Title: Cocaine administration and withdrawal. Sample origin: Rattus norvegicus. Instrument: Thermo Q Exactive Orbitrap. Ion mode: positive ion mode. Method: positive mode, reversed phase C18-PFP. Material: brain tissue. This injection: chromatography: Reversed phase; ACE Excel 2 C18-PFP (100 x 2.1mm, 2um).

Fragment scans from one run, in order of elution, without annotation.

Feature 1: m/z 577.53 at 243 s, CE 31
m/z, RelativeIntensity
221.11, 22
229.63, 21
251.73, 27
273.63, 27
295.58, 25
515.85, 11
524.93, 24
546.86, 27
560.16, 100
560.86, 29

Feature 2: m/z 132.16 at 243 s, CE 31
m/z, RelativeIntensity
86.11, 100

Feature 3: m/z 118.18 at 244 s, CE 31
m/z, RelativeIntensity
72.09, 100
91.07, 6
100.05, 3

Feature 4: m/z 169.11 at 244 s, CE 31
m/z, RelativeIntensity
107.07, 2
109.24, 3
123.15, 6
136.95, 37
141.20, 25
150.13, 100
151.10, 83
152.10, 3

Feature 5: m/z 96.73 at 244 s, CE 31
m/z, RelativeIntensity
55.15, 35
68.13, 3
69.15, 60
79.14, 100

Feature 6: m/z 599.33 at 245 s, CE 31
m/z, RelativeIntensity
221.08, 20
229.56, 16
251.71, 28
273.50, 34
295.64, 18
537.89, 13
546.69, 22
569.03, 23
581.66, 13
582.40, 100

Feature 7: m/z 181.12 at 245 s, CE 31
m/z, RelativeIntensity
132.10, 3
133.15, 62
134.13, 100
135.18, 21
148.99, 36
161.02, 2
162.05, 5
163.06, 6

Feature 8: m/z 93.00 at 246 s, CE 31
m/z, RelativeIntensity
57.18, 17
61.17, 58
74.24, 34
75.28, 100

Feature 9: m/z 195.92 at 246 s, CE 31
m/z, RelativeIntensity
134.08, 96
135.10, 71
136.09, 15
150.08, 4
151.13, 14
163.25, 22
163.98, 100
167.08, 5
177.12, 11
178.05, 9

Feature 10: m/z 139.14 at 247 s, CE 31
m/z, RelativeIntensity
69.09, 100
83.15, 11
93.19, 3
95.14, 8
97.12, 6
107.11, 5
111.21, 2
121.11, 45
139.17, 5

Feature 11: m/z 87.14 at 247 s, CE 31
m/z, RelativeIntensity
55.19, 3
57.07, 2
59.15, 2
69.17, 100

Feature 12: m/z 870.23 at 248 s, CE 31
m/z, RelativeIntensity
520.20, 53
718.33, 50
803.91, 65
811.72, 100
823.76, 40
831.49, 73
842.00, 38
852.47, 39
853.56, 45
856.57, 49

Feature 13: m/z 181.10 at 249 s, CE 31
m/z, RelativeIntensity
132.18, 4
133.10, 56
134.12, 100
135.10, 22
149.06, 41
162.06, 4
163.05, 8

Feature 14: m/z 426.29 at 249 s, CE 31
m/z, RelativeIntensity
306.30, 3
324.25, 10
352.24, 3
365.34, 4
380.29, 100
381.31, 23
382.30, 15
383.39, 3

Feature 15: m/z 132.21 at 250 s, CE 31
m/z, RelativeIntensity
86.15, 100

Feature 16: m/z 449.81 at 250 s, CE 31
m/z, RelativeIntensity
438.26, 100

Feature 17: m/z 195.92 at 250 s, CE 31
m/z, RelativeIntensity
134.15, 33
135.12, 16
150.15, 3
151.13, 4
154.05, 3
163.31, 19
164.07, 100
177.06, 11
178.02, 9
179.07, 3

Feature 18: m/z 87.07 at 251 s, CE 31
m/z, RelativeIntensity
55.24, 2
69.20, 100

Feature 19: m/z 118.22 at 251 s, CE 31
m/z, RelativeIntensity
72.09, 100
100.09, 3

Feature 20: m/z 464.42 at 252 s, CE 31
m/z, RelativeIntensity
452.95, 100

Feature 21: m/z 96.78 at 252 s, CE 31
m/z, RelativeIntensity
55.09, 44
67.06, 4
69.16, 78
79.06, 100
97.01, 4

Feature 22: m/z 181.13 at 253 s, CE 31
m/z, RelativeIntensity
132.34, 5
133.17, 62
134.13, 100
135.11, 22
148.99, 42
160.97, 2
162.03, 5
163.09, 8

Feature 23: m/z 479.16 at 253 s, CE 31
m/z, RelativeIntensity
467.63, 100

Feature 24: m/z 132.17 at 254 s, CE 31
m/z, RelativeIntensity
86.25, 100

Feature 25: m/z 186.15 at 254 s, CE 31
m/z, RelativeIntensity
86.10, 25
110.06, 87
112.15, 14
139.14, 16
153.02, 17
153.95, 19
157.09, 26
167.10, 100
168.24, 38
169.09, 50

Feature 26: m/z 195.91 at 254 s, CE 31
m/z, RelativeIntensity
133.17, 2
134.18, 6
135.14, 4
151.11, 4
163.32, 16
163.99, 100
167.06, 3
177.12, 8
178.06, 9
179.05, 3

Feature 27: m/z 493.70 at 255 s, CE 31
m/z, RelativeIntensity
221.04, 2
229.59, 2
251.59, 2
273.47, 3
295.56, 2
305.85, 3
335.15, 4
482.28, 100

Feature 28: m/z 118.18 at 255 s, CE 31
m/z, RelativeIntensity
72.09, 100
85.07, 2
100.06, 3

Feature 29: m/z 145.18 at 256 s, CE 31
m/z, RelativeIntensity
85.11, 100
86.17, 7
98.12, 2
99.06, 6
101.03, 7
103.17, 6
126.12, 4
127.07, 63

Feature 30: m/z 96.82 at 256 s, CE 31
m/z, RelativeIntensity
55.19, 71
67.04, 8
68.59, 10
69.19, 74
79.14, 100
97.18, 7

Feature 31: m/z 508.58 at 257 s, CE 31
m/z, RelativeIntensity
229.57, 2
273.58, 3
291.15, 2
305.94, 4
320.52, 3
335.18, 3
349.81, 2
467.72, 2
488.07, 3
497.00, 100

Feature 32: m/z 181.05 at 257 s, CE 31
m/z, RelativeIntensity
132.29, 4
133.16, 60
134.14, 100
135.12, 19
148.95, 41
161.04, 2
162.07, 4
163.18, 9

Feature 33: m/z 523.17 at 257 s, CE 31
m/z, RelativeIntensity
221.11, 3
251.58, 5
273.65, 4
305.96, 4
320.50, 5
335.22, 5
349.67, 3
364.64, 4
502.61, 3
511.66, 100

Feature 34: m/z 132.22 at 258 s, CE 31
m/z, RelativeIntensity
86.25, 100

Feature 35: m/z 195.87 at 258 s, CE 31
m/z, RelativeIntensity
135.15, 3
149.13, 3
151.06, 5
154.11, 4
163.30, 22
163.96, 100
167.07, 4
177.10, 11
178.07, 11
179.12, 47

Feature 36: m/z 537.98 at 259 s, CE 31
m/z, RelativeIntensity
221.11, 5
251.69, 5
273.53, 5
320.51, 5
335.27, 5
349.77, 4
364.44, 4
502.71, 5
517.38, 4
526.34, 100

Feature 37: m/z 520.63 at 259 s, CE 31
m/z, RelativeIntensity
221.21, 28
243.01, 32
337.65, 24
405.20, 26
475.45, 29
489.28, 24
490.78, 25
501.31, 25
502.24, 38
503.31, 100

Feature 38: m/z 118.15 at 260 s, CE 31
m/z, RelativeIntensity
57.10, 4
72.09, 100
85.11, 4
100.04, 3

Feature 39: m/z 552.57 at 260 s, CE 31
m/z, RelativeIntensity
221.16, 6
251.74, 6
273.44, 5
305.86, 7
320.32, 6
335.09, 7
349.76, 5
517.30, 6
532.08, 6
541.01, 100

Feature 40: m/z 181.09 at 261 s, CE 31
m/z, RelativeIntensity
132.30, 4
133.17, 64
134.13, 100
135.18, 31
148.98, 32
162.00, 4
163.06, 15

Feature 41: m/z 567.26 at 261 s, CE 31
m/z, RelativeIntensity
221.15, 9
251.59, 9
273.52, 9
291.16, 7
305.84, 8
320.44, 9
335.24, 9
532.05, 7
546.76, 8
555.68, 100

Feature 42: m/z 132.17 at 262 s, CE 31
m/z, RelativeIntensity
86.10, 100

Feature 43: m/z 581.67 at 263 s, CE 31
m/z, RelativeIntensity
251.67, 11
273.61, 11
295.53, 9
320.59, 11
335.07, 9
349.82, 12
540.91, 11
546.65, 11
561.37, 10
570.39, 100

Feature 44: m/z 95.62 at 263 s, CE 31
m/z, RelativeIntensity
63.13, 22
67.08, 100
68.15, 36
76.01, 9
77.30, 23
78.35, 7
88.82, 17

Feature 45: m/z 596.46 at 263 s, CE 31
m/z, RelativeIntensity
221.11, 16
251.64, 19
273.56, 18
291.30, 12
305.87, 16
320.65, 14
349.73, 15
576.19, 13
584.58, 13
585.29, 100

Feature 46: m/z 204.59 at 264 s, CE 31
m/z, RelativeIntensity
60.19, 11
158.11, 9
160.99, 51
169.08, 16
170.10, 13
171.95, 19
173.02, 9
179.02, 9
186.09, 72
187.04, 100

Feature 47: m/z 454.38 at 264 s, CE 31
m/z, RelativeIntensity
319.31, 18
352.24, 10
363.33, 31
364.32, 46
365.29, 10
408.25, 100
409.31, 25
410.31, 84
411.27, 18
444.53, 15

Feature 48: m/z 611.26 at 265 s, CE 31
m/z, RelativeIntensity
221.07, 31
243.03, 21
251.64, 28
273.61, 25
320.40, 23
335.13, 19
570.38, 19
576.16, 23
590.88, 29
599.65, 100

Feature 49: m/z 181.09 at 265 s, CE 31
m/z, RelativeIntensity
132.10, 3
133.16, 63
134.10, 100
135.10, 25
148.98, 30
161.04, 2
162.01, 4
163.08, 9

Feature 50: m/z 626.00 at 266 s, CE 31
m/z, RelativeIntensity
221.05, 21
229.75, 18
251.70, 24
273.51, 21
295.55, 16
305.81, 20
334.96, 15
590.65, 21
605.30, 19
614.34, 100

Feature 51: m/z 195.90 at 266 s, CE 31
m/z, RelativeIntensity
149.01, 3
150.18, 3
151.07, 5
154.04, 3
163.86, 100
167.15, 7
168.13, 3
177.08, 9
178.10, 10
179.07, 4

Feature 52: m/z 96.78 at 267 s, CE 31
m/z, RelativeIntensity
55.17, 100
66.99, 7
68.23, 5
69.14, 93
79.20, 46

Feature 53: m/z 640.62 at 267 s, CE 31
m/z, RelativeIntensity
221.07, 20
229.65, 17
243.12, 19
251.58, 18
273.47, 21
305.81, 20
320.37, 16
335.18, 16
620.05, 26
628.98, 100

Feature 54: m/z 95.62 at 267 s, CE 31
m/z, RelativeIntensity
63.17, 32
67.21, 100
68.15, 24
95.91, 15

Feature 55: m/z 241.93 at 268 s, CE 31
m/z, RelativeIntensity
225.09, 100

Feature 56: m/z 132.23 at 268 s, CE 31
m/z, RelativeIntensity
86.14, 100

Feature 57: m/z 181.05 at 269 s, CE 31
m/z, RelativeIntensity
132.28, 4
133.16, 57
134.15, 100
135.10, 21
148.98, 41
160.98, 2
162.09, 5
163.09, 9

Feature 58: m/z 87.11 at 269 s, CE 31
m/z, RelativeIntensity
55.09, 2
59.16, 2
69.09, 100

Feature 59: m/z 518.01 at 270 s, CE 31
m/z, RelativeIntensity
317.36, 40
324.96, 28
461.27, 50
470.94, 66
472.48, 35
488.60, 35
499.20, 100
500.17, 50
501.24, 24
504.53, 27

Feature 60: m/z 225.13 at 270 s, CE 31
m/z, RelativeIntensity
119.19, 6
133.12, 100
134.16, 8
161.16, 43
162.17, 5
165.09, 10
174.11, 20
189.17, 5
207.11, 56
208.10, 6

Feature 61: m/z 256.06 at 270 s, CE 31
m/z, RelativeIntensity
208.97, 26
211.06, 15
212.93, 21
222.96, 33
224.04, 13
225.04, 13
227.08, 36
237.07, 100
238.11, 35
239.09, 29

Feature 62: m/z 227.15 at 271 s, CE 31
m/z, RelativeIntensity
133.16, 83
134.15, 100
161.17, 26
162.16, 53
166.11, 10
174.17, 12
175.11, 23
208.14, 69
209.13, 57
210.13, 8

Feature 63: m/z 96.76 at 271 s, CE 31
m/z, RelativeIntensity
53.52, 8
55.17, 100
57.20, 4
67.29, 3
69.15, 95
79.03, 53
97.15, 3

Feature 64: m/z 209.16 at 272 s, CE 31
m/z, RelativeIntensity
133.18, 12
134.16, 100
135.12, 25

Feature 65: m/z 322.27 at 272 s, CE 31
m/z, RelativeIntensity
152.09, 9
161.17, 5
193.10, 13
259.15, 19
263.29, 4
276.20, 100
277.24, 24
278.20, 16
287.14, 4
305.13, 9

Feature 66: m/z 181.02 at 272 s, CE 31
m/z, RelativeIntensity
132.29, 4
133.18, 61
134.13, 100
135.12, 20
148.96, 22
161.14, 2
162.02, 4
163.05, 7

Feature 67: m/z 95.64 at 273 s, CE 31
m/z, RelativeIntensity
61.43, 5
63.17, 23
67.10, 100
68.23, 15
77.33, 10
95.26, 15

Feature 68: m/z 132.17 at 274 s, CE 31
m/z, RelativeIntensity
86.11, 100

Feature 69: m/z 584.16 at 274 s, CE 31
m/z, RelativeIntensity
300.22, 70
314.76, 63
322.33, 70
350.42, 73
388.32, 69
395.39, 60
398.91, 78
565.48, 64
567.16, 100
570.68, 75

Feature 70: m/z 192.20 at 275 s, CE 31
m/z, RelativeIntensity
100.14, 2
119.07, 100
120.07, 7

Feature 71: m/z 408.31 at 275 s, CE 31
m/z, RelativeIntensity
173.11, 27
253.19, 8
288.22, 16
289.20, 7
306.22, 41
307.28, 9
316.19, 13
334.16, 9
362.26, 100
363.30, 24

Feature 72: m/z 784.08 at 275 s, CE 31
m/z, RelativeIntensity
647.51, 45
687.00, 46
744.62, 49
755.45, 59
763.37, 79
764.45, 72
765.80, 80
766.63, 63
767.36, 100
769.44, 71

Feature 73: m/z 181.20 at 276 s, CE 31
m/z, RelativeIntensity
132.18, 3
133.12, 57
134.13, 100
135.11, 25
136.13, 2
148.98, 21
160.96, 2
162.07, 4
163.07, 6

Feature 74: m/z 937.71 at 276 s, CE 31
m/z, RelativeIntensity
270.22, 25
755.51, 26
808.28, 25
893.34, 30
908.53, 24
915.90, 31
918.58, 34
919.59, 100
920.47, 49
928.30, 45

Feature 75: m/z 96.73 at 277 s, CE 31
m/z, RelativeIntensity
55.12, 100
68.24, 13
69.12, 73
79.12, 81

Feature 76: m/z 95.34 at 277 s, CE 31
m/z, RelativeIntensity
55.13, 5
63.35, 16
67.19, 100
77.27, 14
95.09, 6

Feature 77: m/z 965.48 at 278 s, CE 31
m/z, RelativeIntensity
462.20, 29
771.46, 21
808.79, 27
900.12, 45
921.44, 62
922.42, 28
940.61, 64
946.57, 100
947.91, 76
953.35, 39

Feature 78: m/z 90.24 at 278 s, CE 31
m/z, RelativeIntensity
58.17, 3
60.80, 4
62.02, 33
72.00, 100
73.21, 3

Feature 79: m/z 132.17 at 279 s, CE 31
m/z, RelativeIntensity
86.11, 100

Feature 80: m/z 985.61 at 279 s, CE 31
m/z, RelativeIntensity
684.62, 32
824.68, 23
870.15, 31
939.28, 23
951.46, 36
957.13, 29
966.70, 100
967.70, 33
968.61, 55
969.65, 20

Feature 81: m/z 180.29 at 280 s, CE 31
m/z, RelativeIntensity
132.34, 6
133.16, 60
134.15, 100
135.11, 19
161.03, 4
162.04, 5
163.05, 6

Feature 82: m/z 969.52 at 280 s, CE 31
m/z, RelativeIntensity
467.45, 30
923.95, 35
925.46, 47
935.66, 32
940.54, 27
943.77, 48
949.63, 27
950.63, 83
951.36, 100
952.74, 85

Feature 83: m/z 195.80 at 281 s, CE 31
m/z, RelativeIntensity
149.14, 3
150.12, 2
151.04, 10
154.15, 3
163.26, 23
164.05, 100
167.05, 4
177.09, 12
178.09, 9

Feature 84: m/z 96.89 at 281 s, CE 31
m/z, RelativeIntensity
55.21, 100
57.15, 2
67.13, 12
68.55, 19
69.25, 79
79.09, 62
97.14, 9

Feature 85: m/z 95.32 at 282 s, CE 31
m/z, RelativeIntensity
67.26, 100
68.05, 46
95.34, 35

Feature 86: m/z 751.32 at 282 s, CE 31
m/z, RelativeIntensity
494.48, 47
637.60, 100
680.28, 73
698.81, 70
702.06, 65
706.36, 61
715.51, 99
733.44, 77
734.63, 77
743.01, 60

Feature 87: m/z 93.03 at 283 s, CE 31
m/z, RelativeIntensity
57.08, 7
61.12, 100
75.02, 47
77.10, 13

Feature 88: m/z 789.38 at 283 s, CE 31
m/z, RelativeIntensity
646.55, 26
673.58, 27
743.50, 39
744.75, 39
760.75, 24
770.38, 79
771.30, 40
772.54, 100
773.72, 32
779.19, 32

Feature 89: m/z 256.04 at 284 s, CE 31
m/z, RelativeIntensity
239.08, 100

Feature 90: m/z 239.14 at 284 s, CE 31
m/z, RelativeIntensity
133.13, 22
147.14, 100
148.22, 7
175.14, 97
176.16, 7
179.05, 3
188.11, 6
206.08, 3
221.08, 19

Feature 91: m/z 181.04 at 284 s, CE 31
m/z, RelativeIntensity
132.32, 5
133.12, 62
134.14, 100
135.11, 20
148.94, 22
160.88, 3
161.97, 4
163.05, 5

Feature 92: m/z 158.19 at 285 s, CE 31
m/z, RelativeIntensity
57.07, 3
102.11, 100
103.18, 4
116.20, 5
158.16, 3

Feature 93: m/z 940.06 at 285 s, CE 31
m/z, RelativeIntensity
594.24, 51
624.97, 43
665.53, 54
676.76, 37
753.27, 49
914.25, 44
920.63, 100
921.63, 88
922.63, 79
930.66, 53

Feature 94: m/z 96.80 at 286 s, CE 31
m/z, RelativeIntensity
55.02, 89
55.69, 9
67.08, 8
68.12, 14
69.15, 100
79.15, 38

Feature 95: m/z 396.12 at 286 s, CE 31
m/z, RelativeIntensity
153.08, 100
264.80, 49
348.99, 19
350.08, 25
351.06, 21
352.31, 23
365.25, 15
367.06, 61
377.19, 49
378.33, 28

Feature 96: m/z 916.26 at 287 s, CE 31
m/z, RelativeIntensity
458.52, 32
550.32, 41
604.97, 35
712.32, 29
839.25, 39
871.55, 32
886.26, 100
897.99, 95
898.84, 88
907.98, 30

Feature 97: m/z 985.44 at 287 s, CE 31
m/z, RelativeIntensity
580.48, 49
887.26, 44
901.78, 43
939.43, 80
941.61, 38
965.21, 63
966.35, 100
967.36, 66
968.65, 68
972.62, 38

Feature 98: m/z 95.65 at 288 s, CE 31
m/z, RelativeIntensity
63.22, 20
67.15, 100
68.18, 45
95.32, 43

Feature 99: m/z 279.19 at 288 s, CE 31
m/z, RelativeIntensity
201.03, 100
202.07, 10
219.03, 4
279.08, 7

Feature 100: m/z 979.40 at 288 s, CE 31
m/z, RelativeIntensity
699.73, 40
857.24, 46
917.51, 39
935.00, 46
949.57, 65
951.99, 64
959.63, 69
960.61, 100
961.63, 77
962.52, 72

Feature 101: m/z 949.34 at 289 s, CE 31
m/z, RelativeIntensity
580.62, 37
678.23, 49
782.01, 38
845.91, 85
904.58, 40
914.03, 43
921.76, 31
925.08, 32
928.33, 100
931.66, 88

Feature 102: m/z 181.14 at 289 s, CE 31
m/z, RelativeIntensity
132.34, 5
133.12, 57
134.12, 100
135.09, 26
136.17, 2
148.96, 21
161.09, 2
162.01, 3
163.07, 6

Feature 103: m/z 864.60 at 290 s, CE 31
m/z, RelativeIntensity
509.34, 17
635.50, 20
751.00, 30
776.71, 25
818.03, 19
820.53, 35
845.64, 61
847.44, 36
851.93, 100
857.15, 17

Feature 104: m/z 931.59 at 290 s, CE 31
m/z, RelativeIntensity
716.08, 46
799.66, 38
841.88, 49
847.37, 38
859.15, 42
896.84, 70
901.78, 83
912.56, 100
913.49, 98
914.57, 41

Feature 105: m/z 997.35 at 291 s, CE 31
m/z, RelativeIntensity
918.47, 69
952.52, 58
953.73, 55
971.15, 57
976.67, 55
977.90, 100
978.61, 93
979.68, 49
980.41, 76
981.79, 100

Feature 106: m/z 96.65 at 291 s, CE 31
m/z, RelativeIntensity
55.15, 73
68.45, 19
69.15, 100
79.16, 42
80.88, 6

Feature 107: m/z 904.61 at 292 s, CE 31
m/z, RelativeIntensity
616.88, 25
827.39, 26
848.51, 31
858.71, 26
860.91, 100
876.43, 34
882.35, 27
885.53, 59
886.41, 51
887.53, 63

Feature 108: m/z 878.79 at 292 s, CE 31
m/z, RelativeIntensity
694.29, 24
768.11, 32
772.91, 42
806.22, 37
842.43, 46
845.55, 27
846.28, 30
849.26, 100
852.45, 29
859.88, 43

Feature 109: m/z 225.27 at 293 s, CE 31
m/z, RelativeIntensity
83.08, 3
100.09, 100
101.14, 4
143.08, 6

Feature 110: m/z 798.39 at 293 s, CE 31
m/z, RelativeIntensity
737.08, 9
753.09, 100
754.31, 8
756.58, 9
765.65, 13
768.39, 9
777.36, 25
779.62, 12
780.49, 14
781.63, 9

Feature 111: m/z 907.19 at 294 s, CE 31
m/z, RelativeIntensity
772.40, 45
815.48, 51
864.30, 52
872.17, 41
877.60, 41
878.52, 82
884.47, 100
887.38, 91
892.32, 53
894.75, 55

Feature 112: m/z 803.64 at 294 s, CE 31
m/z, RelativeIntensity
709.81, 32
762.65, 66
775.65, 63
778.38, 24
779.18, 48
781.38, 38
782.20, 100
786.29, 69
788.63, 29
790.59, 32

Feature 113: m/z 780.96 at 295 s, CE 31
m/z, RelativeIntensity
564.99, 20
636.98, 17
735.62, 11
740.03, 38
752.65, 73
755.94, 40
761.05, 29
761.71, 100
762.50, 18
763.50, 17

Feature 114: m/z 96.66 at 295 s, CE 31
m/z, RelativeIntensity
55.11, 100
66.89, 7
67.98, 4
69.09, 79
79.08, 58

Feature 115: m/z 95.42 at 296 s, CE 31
m/z, RelativeIntensity
63.31, 35
67.05, 100
67.94, 22

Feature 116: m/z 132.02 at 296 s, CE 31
m/z, RelativeIntensity
86.12, 100

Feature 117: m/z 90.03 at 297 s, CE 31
m/z, RelativeIntensity
57.17, 10
58.20, 4
61.65, 28
62.27, 12
72.04, 100

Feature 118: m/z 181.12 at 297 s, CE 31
m/z, RelativeIntensity
132.15, 4
133.15, 58
134.11, 100
135.10, 25
149.01, 6
160.98, 3
162.01, 4
163.06, 6
